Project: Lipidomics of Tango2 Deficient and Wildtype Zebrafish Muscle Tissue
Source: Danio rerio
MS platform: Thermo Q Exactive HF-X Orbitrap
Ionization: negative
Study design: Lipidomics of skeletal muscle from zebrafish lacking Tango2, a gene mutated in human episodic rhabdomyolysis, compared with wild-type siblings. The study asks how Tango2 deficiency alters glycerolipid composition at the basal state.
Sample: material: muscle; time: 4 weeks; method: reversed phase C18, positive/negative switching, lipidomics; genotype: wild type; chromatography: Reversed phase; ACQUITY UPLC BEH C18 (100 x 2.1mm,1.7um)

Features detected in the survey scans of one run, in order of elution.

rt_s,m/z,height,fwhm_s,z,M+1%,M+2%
791,214.9933,1.6e5,8,-,-,-
792,805.5825,1.3e6,5,-,-,-
792,954.7575,1.2e6,7,1,57,-
792,980.7742,9.4e5,9,1,77,-
792,778.5623,8.8e5,7,-,-,-
792,826.5618,8.1e5,5,-,-,-
792,774.5413,4.2e5,40,-,-,-
792,768.5560,3.9e5,7,-,-,-
792,1007.7897,3.5e5,12,-,-,-
792,246.9998,2.9e5,53,-,-,-
792,680.0292,2.7e5,13,-,-,-
794,1441.9206,3.0e6,28,1,86,-
794,854.6673,1.2e6,7,1,55,-
794,892.6907,1.2e6,7,1,41,-
794,218.8717,8.5e5,9,-,-,-
794,773.7776,6.4e5,7,-,-,-
794,736.6842,6.3e5,11,-,-,-
794,1492.9390,5.9e5,34,-,-,-
794,1463.9039,5.8e5,30,1,88,46
794,862.5264,3.4e5,36,-,-,-
794,637.6363,3.1e5,7,-,-,-
794,435.0076,2.2e5,22,-,-,-
795,900.7143,3.0e6,7,1,57,24
795,904.7086,1.3e6,13,1,58,-
795,710.6244,1.2e6,7,-,-,-
795,1012.7771,9.8e5,15,1,61,-
795,877.6955,8.9e5,9,1,79,44
795,813.0731,4.1e5,42,-,-,-
795,880.6854,4.0e5,5,-,-,-
795,415.0176,2.8e5,174,-,-,-
795,1038.7874,2.7e5,13,-,-,-
795,511.0383,2.3e5,29,-,-,-
795,367.0003,1.7e5,42,-,-,-
796,864.7321,2.7e6,7,1,65,24
796,910.7378,2.5e6,7,1,62,-
796,828.6533,2.5e6,7,1,61,-
796,863.5281,1.1e6,16,-,-,-
796,564.5814,3.6e5,20,-,-,-
796,455.0132,2.3e5,16,-,-,-
798,773.4978,2.3e6,7,1,34,55
798,392.3908,1.3e6,7,-,-,-
798,1491.9366,6.3e5,34,-,-,-
798,793.5580,5.6e5,5,1,46,-
798,492.1100,3.9e5,74,-,-,-
798,702.5427,3.6e5,7,-,-,-
798,440.9966,3.5e5,61,-,-,-
798,1448.9406,2.1e5,12,-,-,-
799,711.6290,1.2e6,9,1,40,-
799,743.5516,3.4e5,9,-,-,-
799,947.7084,2.5e5,8,-,-,-
799,736.5872,2.1e5,12,-,-,-
799,667.6470,1.9e5,8,-,-,-
800,884.7225,2.9e6,7,1,67,-
800,874.6941,2.3e6,7,1,64,35
800,710.6690,9.1e5,7,1,63,-
800,956.7316,7.5e5,9,1,57,-
800,678.6429,5.1e5,11,-,-,-
800,894.7440,5.1e5,8,-,-,-
800,986.7569,4.0e5,5,-,-,-
800,844.6864,2.6e5,11,-,-,-
800,927.7570,2.3e5,7,-,-,-
800,715.6154,2.0e5,9,-,-,-
802,870.6960,1.5e6,8,1,49,-
802,1011.7690,8.4e5,7,-,-,-
802,875.8455,4.1e5,7,-,-,-
802,920.6924,3.5e5,12,-,-,-
802,856.5156,2.6e5,11,-,-,-
802,501.0359,2.3e5,9,-,-,-
802,204.9401,1.8e5,26,-,-,-
802,389.0041,1.8e5,8,-,-,-
802,408.9912,1.6e5,16,-,-,-
803,868.7285,1.3e6,12,1,66,-
803,841.7191,8.1e5,12,1,64,-
803,1015.7980,4.6e5,9,-,-,-
803,1014.7912,4.4e5,20,-,-,-
803,859.8520,2.8e5,12,-,-,-
803,452.9978,2.0e5,12,-,-,-
803,447.0082,1.9e5,15,-,-,-
804,988.7794,6.1e5,9,1,94,-
804,857.8367,3.7e5,19,-,-,-
804,324.9903,2.2e5,56,-,-,-
804,519.0258,2.1e5,20,-,-,-
804,540.0374,2.1e5,16,-,-,-
804,735.6734,1.8e5,9,-,-,-
804,467.0136,1.7e5,16,-,-,-
806,563.5783,5.3e5,21,-,-,-
806,871.8511,4.2e5,8,-,-,-
806,575.5787,3.2e5,15,-,-,-
806,861.6031,2.6e5,11,-,-,-
806,206.9725,2.3e5,17,-,-,-
806,867.0840,2.2e5,19,-,-,-
806,903.7424,2.1e5,5,-,-,-
806,226.9711,1.8e5,9,-,-,-
807,1465.9136,9.4e5,12,1,68,-
807,1417.9210,5.4e5,23,1,95,-
807,725.6434,3.6e5,38,-,-,-
807,1450.9529,3.1e5,19,-,-,-
807,298.9936,2.6e5,20,-,-,-
807,242.9867,1.7e5,9,-,-,-
808,696.6527,1.9e6,7,1,49,-
808,650.6475,1.3e6,7,1,50,-
808,577.5943,1.2e6,21,1,50,-
808,938.7625,1.0e6,8,1,65,-
808,901.7430,9.8e5,11,-,-,-
808,734.6690,4.2e5,12,-,-,-
808,688.6629,3.7e5,8,-,-,-
808,720.6899,3.3e5,11,-,-,-
808,919.1682,2.3e5,5,-,-,-
808,323.0126,2.2e5,32,-,-,-
808,1515.9326,2.0e5,13,-,-,-
808,339.0066,2.0e5,20,-,-,-
808,379.0002,1.8e5,12,-,-,-
808,793.6594,1.7e5,21,-,-,-
810,694.6737,1.1e6,7,1,51,-
810,900.7539,6.0e5,7,-,-,-
810,740.6794,5.1e5,9,-,-,-
810,852.7334,4.9e5,12,-,-,-
810,898.7395,4.8e5,9,-,-,-
810,766.6957,3.3e5,8,-,-,-
810,1666.9656,2.9e5,19,-,-,-
810,487.0203,2.3e5,15,-,-,-
810,397.0097,2.3e5,27,-,-,-
810,392.9978,2.2e5,12,-,-,-
810,254.9862,2.2e5,16,-,-,-
810,381.0157,2.1e5,35,-,-,-
810,473.0050,1.9e5,11,-,-,-
810,499.0205,1.7e5,11,-,-,-
810,772.5879,1.7e5,15,-,-,-
811,960.7198,7.3e5,7,-,-,-
811,718.5396,2.9e5,33,-,-,-
811,806.5887,2.8e5,20,-,-,-
811,770.5725,2.7e5,19,-,-,-
811,308.9973,2.5e5,9,-,-,-
811,803.5688,2.2e5,17,-,-,-
811,393.0152,2.1e5,12,-,-,-
811,680.0296,2.0e5,11,-,-,-
811,318.9996,1.9e5,11,-,-,-
811,377.0862,1.8e5,19,-,-,-
811,331.0000,1.7e5,25,-,-,-
812,910.7296,2.4e6,8,1,61,25
812,708.6527,1.7e6,12,1,57,-
812,662.6474,1.3e6,12,1,46,-
812,964.7799,1.1e6,8,1,48,-
812,831.8192,1.1e6,7,1,52,-
812,996.7670,9.2e5,8,1,54,-
812,987.7428,7.3e5,7,-,-,-
812,301.6710,4.6e5,43,-,-,-
812,842.6671,3.5e5,7,-,-,-
812,767.5465,3.0e5,24,-,-,-
812,990.7897,2.6e5,12,-,-,-
812,792.5540,2.5e5,9,-,-,-
812,1432.9392,2.4e5,17,-,-,-
812,332.1128,2.2e5,63,-,-,-
812,433.0101,2.2e5,9,-,-,-
812,269.0021,1.9e5,15,-,-,-
812,716.5262,1.9e5,11,-,-,-
814,801.8101,2.5e6,7,1,73,16
814,1493.9515,1.2e6,31,1,87,-
814,692.6581,7.1e5,7,-,-,-
814,1174.8441,6.6e5,5,-,-,-
814,698.6261,5.9e5,4,-,-,-
814,1519.9659,5.8e5,26,-,-,-
814,592.6129,4.6e5,19,-,-,-
814,721.4637,3.6e5,11,-,-,-
814,899.7418,2.9e5,8,-,-,-
814,1007.2616,2.9e5,26,-,-,-
814,483.0075,2.4e5,16,-,-,-
814,793.0662,2.3e5,9,-,-,-
814,435.0074,2.2e5,55,-,-,-
814,203.8317,1.9e5,20,-,-,-
814,303.0060,1.7e5,11,-,-,-
814,297.1528,1.7e5,16,-,-,-
815,961.7278,1.1e6,9,1,63,22
815,858.7004,7.5e5,5,1,68,-
815,724.6829,5.0e5,8,-,-,-
815,1012.7226,4.1e5,5,-,-,-
815,855.0931,3.0e5,27,-,-,-
815,763.5126,2.4e5,16,-,-,-
815,851.5645,2.2e5,15,-,-,-
815,1543.9632,2.0e5,20,-,-,-
815,353.0031,1.9e5,19,-,-,-
815,423.0068,1.7e5,12,-,-,-
816,934.7071,1.6e6,7,1,58,41
816,918.7193,1.4e6,12,1,71,-
816,1470.9542,1.2e6,48,-,-,-
816,1008.8060,5.5e5,7,-,-,-
816,824.5465,4.5e5,20,-,-,-
816,533.7991,2.9e5,62,-,-,-
816,322.9937,2.0e5,15,-,-,-
816,203.7989,1.9e5,24,-,-,-
816,314.9874,1.8e5,19,-,-,-
818,982.7891,1.3e6,8,1,72,-
818,908.7576,6.4e5,5,-,-,-
818,708.6894,4.8e5,11,-,-,-
818,299.9190,4.4e5,142,-,-,-
818,680.6580,2.9e5,15,-,-,-
818,610.0366,2.4e5,12,-,-,-
818,401.0214,2.2e5,36,-,-,-
818,336.9908,1.7e5,11,-,-,-
818,291.0062,1.7e5,12,-,-,-
818,248.9220,1.7e5,21,-,-,-
819,591.6103,7.3e5,24,-,-,-
819,941.7736,4.3e5,7,-,-,-
819,845.8349,2.8e5,7,-,-,-
819,390.8707,2.1e5,43,-,-,-
819,437.0223,2.0e5,23,-,-,-
819,878.0798,1.9e5,5,-,-,-
820,882.6983,7.6e5,8,1,57,-
820,815.8245,4.7e5,9,-,-,-
820,816.8264,4.4e5,5,-,-,-
820,1431.9348,3.1e5,23,-,-,-
820,768.5563,3.1e5,5,-,-,-
820,216.9889,2.9e5,63,-,-,-
820,246.9997,2.3e5,31,-,-,-
820,549.5619,2.2e5,9,-,-,-
820,245.0793,2.0e5,21,-,-,-
822,702.6784,9.3e5,8,1,54,-
822,928.7504,8.5e5,7,1,70,-
822,1517.9500,4.9e5,42,-,-,-
822,920.7237,4.6e5,11,-,-,-
822,1520.9687,4.5e5,24,-,-,-
822,730.6207,3.0e5,98,-,-,-
822,540.7898,2.2e5,33,-,-,-
822,374.9885,1.9e5,16,-,-,-
822,460.1552,1.8e5,24,-,-,-
823,915.7576,2.1e6,8,1,54,17
823,855.7356,1.8e6,7,1,50,-
823,1469.9513,1.7e6,48,-,-,-
823,1467.9325,1.2e6,39,1,63,-
823,748.6839,1.1e6,5,1,56,-
823,1419.9355,7.3e5,27,1,92,-
823,952.7754,6.6e5,13,1,69,-
823,1074.8152,6.4e5,5,-,-,-
823,218.8669,4.9e5,21,-,-,-
823,905.7284,3.2e5,5,-,-,-
823,861.6241,2.7e5,42,-,-,-
824,856.6837,1.2e6,7,1,52,-
824,1034.8180,7.5e5,5,1,63,-
824,332.9969,3.1e5,98,-,-,-
824,433.0109,2.4e5,5,-,-,-
824,305.0025,2.0e5,67,-,-,-
824,794.5497,1.7e5,13,-,-,-
826,301.6884,4.5e5,36,-,-,-
826,1013.7844,3.6e5,5,-,-,-
826,1075.0775,3.4e5,124,-,-,-
826,899.8816,3.2e5,11,-,-,-
826,323.8112,2.9e5,63,-,-,-
826,1028.8714,2.8e5,40,-,-,-
826,1545.9771,2.3e5,9,-,-,-
826,365.0027,2.3e5,34,-,-,-
826,917.8929,2.2e5,5,-,-,-
827,722.6694,2.6e6,7,1,53,-
827,676.6632,2.2e6,5,1,49,-
827,866.7486,1.3e6,7,-,-,-
827,712.6394,6.1e5,5,-,-,-
827,1518.9511,4.2e5,12,-,-,-
827,694.6737,3.2e5,5,-,-,-
827,465.7870,2.3e5,32,-,-,-
827,1477.9766,2.2e5,12,-,-,-
827,810.5323,2.0e5,8,-,-,-
829,1495.9667,2.1e6,38,1,71,-
829,958.7510,1.2e6,12,1,83,-
829,862.6209,1.1e6,12,1,43,-
829,912.7540,1.1e6,7,-,-,-
829,218.8751,1.0e6,15,-,-,-
829,738.7011,7.9e5,7,-,-,-
829,898.7283,6.8e5,11,1,59,-
829,1522.9862,5.8e5,9,-,-,-
829,263.7722,3.5e5,78,-,-,-
829,706.6733,3.2e5,7,-,-,-
830,319.8171,6.9e5,99,-,-,-
830,832.6752,6.1e5,5,-,-,-
830,932.7367,6.0e5,8,-,-,-
830,823.0722,3.2e5,5,-,-,-
830,897.7627,3.0e5,8,-,-,-
831,738.5101,2.7e5,32,-,-,-
831,420.9906,2.4e5,52,-,-,-
831,242.1760,2.0e5,9,-,-,-
831,423.0067,1.8e5,8,-,-,-
833,1471.9662,2.3e6,39,1,77,-
833,966.7916,1.9e6,7,1,54,25
833,992.8070,4.8e5,7,-,-,-
833,203.7988,2.8e5,53,-,-,-
833,322.9927,2.4e5,8,-,-,-
833,612.0402,2.2e5,27,-,-,-
833,721.4634,2.0e5,8,-,-,-
834,940.7779,5.0e5,8,1,69,-
834,743.5433,3.2e5,20,-,-,-
834,862.5445,3.2e5,11,-,-,-
834,283.0002,3.1e5,81,-,-,-
834,203.8317,2.3e5,9,-,-,-
834,209.8335,2.3e5,12,-,-,-
834,558.0387,2.2e5,8,-,-,-
834,242.9868,1.8e5,24,-,-,-
834,379.0198,1.7e5,11,-,-,-
834,343.0001,1.6e5,19,-,-,-
835,722.4736,6.8e5,15,2,107,-
835,223.8390,4.2e5,19,-,-,-
835,301.6742,3.5e5,12,-,-,-
835,220.8451,3.2e5,15,-,-,-
835,919.1677,3.2e5,27,-,-,-
835,1434.9564,2.9e5,24,-,-,-
835,735.9822,2.9e5,17,-,-,-
835,201.8347,2.5e5,28,-,-,-
835,277.0085,2.1e5,9,-,-,-
835,631.0470,2.0e5,9,-,-,-
835,487.0201,1.9e5,29,-,-,-
835,278.9863,1.9e5,13,-,-,-
835,217.8498,1.8e5,20,-,-,-
837,873.8673,6.8e5,7,-,-,-
837,722.7055,6.4e5,7,1,44,-
837,561.0524,2.4e5,19,-,-,-
837,256.8218,2.4e5,27,-,-,-
837,606.6290,2.1e5,19,-,-,-
837,408.9910,1.9e5,13,-,-,-
837,339.0067,1.9e5,23,-,-,-
837,375.0060,1.9e5,31,-,-,-
837,397.0098,1.8e5,13,-,-,-
838,861.6801,1.9e6,7,-,-,-
838,998.7818,1.2e6,7,1,84,-
838,938.7627,5.2e5,5,-,-,-
838,765.5274,2.3e5,19,-,-,-
838,261.8129,2.1e5,23,-,-,-
838,226.9231,2.0e5,13,-,-,-
838,399.0067,2.0e5,40,-,-,-
838,283.9455,1.9e5,33,-,-,-
838,302.9865,1.6e5,11,-,-,-
839,843.8564,1.6e6,8,1,73,21
839,539.0319,3.2e5,92,-,-,-
839,796.0852,3.1e5,33,-,-,-
839,848.6650,3.0e5,7,-,-,-
839,855.0924,2.8e5,29,-,-,-
839,425.0217,2.3e5,27,-,-,-
841,1421.9527,9.3e5,25,1,77,-
841,886.7299,6.3e5,7,1,68,-
841,225.7983,4.6e5,60,-,-,-
841,736.6836,3.7e5,8,-,-,-
841,815.8239,3.1e5,16,-,-,-
842,1474.9875,2.2e6,37,-,-,-
842,912.7439,1.4e6,7,1,69,-
842,946.7518,1.3e6,5,1,79,-
842,605.6256,5.9e5,21,-,-,-
842,963.7397,5.5e5,5,-,-,-
842,1521.9787,4.8e5,42,-,-,-
842,1523.9952,4.5e5,41,1,62,-
842,720.6901,4.0e5,8,-,-,-
842,887.8827,3.5e5,7,-,-,-
842,1433.9534,3.5e5,27,-,-,-
842,736.9889,3.1e5,25,-,-,-
842,989.7558,3.1e5,5,-,-,-
842,540.0370,2.7e5,27,-,-,-
842,806.5879,2.4e5,28,-,-,-
842,1028.8691,2.2e5,16,-,-,-
842,837.5502,1.8e5,9,-,-,-
842,428.9970,1.7e5,24,-,-,-
843,1497.9791,1.8e6,35,1,91,-
843,218.8737,6.2e5,28,-,-,-
843,1435.9644,4.4e5,15,-,-,-
843,261.7752,3.4e5,142,-,-,-
843,809.0998,2.1e5,17,-,-,-
845,619.6417,1.3e6,19,1,44,-
845,633.6576,7.1e5,24,1,54,-
845,301.6717,4.9e5,8,-,-,-
845,725.6424,3.3e5,19,-,-,-
845,532.7997,2.5e5,54,-,-,-
845,356.9976,2.2e5,44,-,-,-
845,269.0022,2.0e5,29,-,-,-
845,281.0023,1.9e5,17,-,-,-
846,1473.9810,2.7e6,40,-,-,-
846,862.5926,1.0e6,13,-,-,-
846,735.5843,3.7e5,11,-,-,-
846,365.0028,2.8e5,137,-,-,-
846,473.2830,2.6e5,50,-,-,-
846,1459.9712,2.3e5,8,-,-,-
846,858.8749,2.3e5,5,-,-,-
846,397.2268,2.1e5,11,-,-,-
846,298.9933,1.8e5,9,-,-,-
846,232.9841,1.7e5,9,-,-,-
847,301.6916,5.3e5,13,-,-,-
847,300.9909,2.2e5,15,-,-,-
847,631.0482,2.1e5,7,-,-,-
849,839.0895,3.8e5,40,-,-,-
850,1499.9965,1.2e6,36,-,-,-
850,884.7130,6.1e5,7,-,-,-
850,736.7215,4.3e5,5,-,-,-
850,878.0795,3.1e5,16,-,-,-
850,540.7894,2.2e5,25,-,-,-
850,200.8051,2.1e5,19,-,-,-
850,248.9731,2.0e5,17,-,-,-
850,469.0294,2.0e5,9,-,-,-
850,257.0024,2.0e5,31,-,-,-
851,1423.9671,7.4e5,31,-,-,-
851,205.8395,6.0e5,98,-,-,-
851,736.4890,4.8e5,37,-,-,-
851,379.0002,2.3e5,11,-,-,-
851,258.8190,2.1e5,17,-,-,-
851,245.0793,2.1e5,17,-,-,-
851,465.7867,2.0e5,16,-,-,-
853,750.7014,6.7e5,5,-,-,-
853,723.9836,6.5e5,9,-,-,-
